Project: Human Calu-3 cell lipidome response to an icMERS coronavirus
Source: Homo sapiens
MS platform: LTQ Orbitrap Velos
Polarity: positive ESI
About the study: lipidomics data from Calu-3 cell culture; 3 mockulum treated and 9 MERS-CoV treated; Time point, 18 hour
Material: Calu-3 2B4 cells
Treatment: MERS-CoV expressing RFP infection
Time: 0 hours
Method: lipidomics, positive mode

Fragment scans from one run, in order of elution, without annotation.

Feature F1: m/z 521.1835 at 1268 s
{"ms2": [[513.0092, 9], [504.4136, 17], [503.4658, 100], [485.4336, 16], [477.4297, 8], [476.3817, 39], [475.5426, 9], [463.3527, 27], [462.3795, 29], [461.4205, 24], [433.1223, 10], [349.4231, 19], [347.1658, 7], [155.9569, 7]]}

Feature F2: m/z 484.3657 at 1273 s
{"ms2": [[467.3097, 63], [466.3654, 33], [439.2353, 18], [426.4393, 10], [425.3691, 12], [424.3921, 28], [423.3040, 52], [422.4698, 10], [421.3339, 16], [167.8842, 10], [133.0174, 9], [106.0423, 23], [105.0298, 43], [103.9790, 100]]}

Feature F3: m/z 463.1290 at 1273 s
{"ms2": [[423.2236, 100], [420.2488, 53], [419.2433, 53], [405.3342, 41], [248.8484, 28], [225.2841, 22], [156.9665, 21], [154.1201, 25], [147.9589, 22], [128.9530, 62], [124.9047, 21], [123.1179, 32], [121.1493, 21], [118.0067, 26]]}

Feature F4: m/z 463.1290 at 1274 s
{"ms2": [[446.2720, 94], [445.2531, 100], [435.3897, 12], [420.3873, 30], [419.3856, 47], [418.3710, 9], [417.3640, 9], [405.4445, 8], [403.4108, 11], [402.3826, 14], [401.3948, 17], [379.0515, 9], [347.1333, 8], [305.3109, 11]]}

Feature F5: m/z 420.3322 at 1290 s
{"ms2": [[403.2748, 100], [401.9745, 2], [267.2753, 7], [266.2841, 51], [171.0939, 40]]}

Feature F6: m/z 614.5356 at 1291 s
{"ms2": [[597.6305, 13], [596.5045, 5], [554.1063, 3], [542.4266, 4], [529.3062, 4], [503.4983, 31], [502.4704, 100], [501.6121, 9], [476.5260, 7], [475.4738, 27], [462.1482, 3], [415.3350, 3], [389.4310, 3], [140.1604, 4]]}

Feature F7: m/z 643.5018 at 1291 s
{"ms2": [[643.5016, 100], [557.4398, 13], [531.3756, 48], [514.3798, 1], [501.3763, 2], [489.3780, 10], [482.2626, 4], [475.3119, 4], [445.3159, 24], [421.2057, 2], [378.2605, 1], [377.2541, 4], [167.9793, 1], [140.1070, 1]]}

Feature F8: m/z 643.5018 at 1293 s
{"ms2": [[625.4357, 2], [613.5576, 2], [584.3332, 2], [583.2886, 5], [557.4927, 18], [532.5096, 3], [531.3944, 100], [501.4238, 4], [490.4115, 2], [489.4040, 4], [482.3467, 6], [475.3527, 4], [445.3103, 14], [378.2671, 4]]}

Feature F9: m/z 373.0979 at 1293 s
{"ms2": [[369.8512, 2], [357.0673, 7], [287.0064, 20], [286.0106, 3], [285.0093, 4], [284.2664, 37], [283.2630, 100], [272.7705, 2], [268.9954, 9], [266.9957, 3], [246.9597, 2], [149.0603, 2], [128.9534, 3], [127.0668, 2]]}

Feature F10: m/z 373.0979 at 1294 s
{"ms2": [[357.9867, 2], [357.1048, 100], [345.3445, 1], [329.2083, 1], [284.2267, 8], [283.2798, 21], [219.1151, 1]]}

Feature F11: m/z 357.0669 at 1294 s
{"ms2": [[357.0673, 100], [296.2951, 5], [289.2949, 4], [287.0063, 57], [286.0087, 10], [285.0099, 11], [279.7679, 3], [277.0223, 3], [270.9791, 3], [268.9958, 32], [266.9983, 3]]}

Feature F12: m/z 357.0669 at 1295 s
{"ms2": [[340.3094, 10], [339.3092, 44], [313.3376, 17], [301.2991, 12], [297.2956, 18], [288.2902, 8], [287.0915, 13], [285.0158, 11], [271.0789, 8], [269.0632, 100], [267.0960, 40], [253.3075, 9], [191.1621, 9], [133.0517, 10]]}
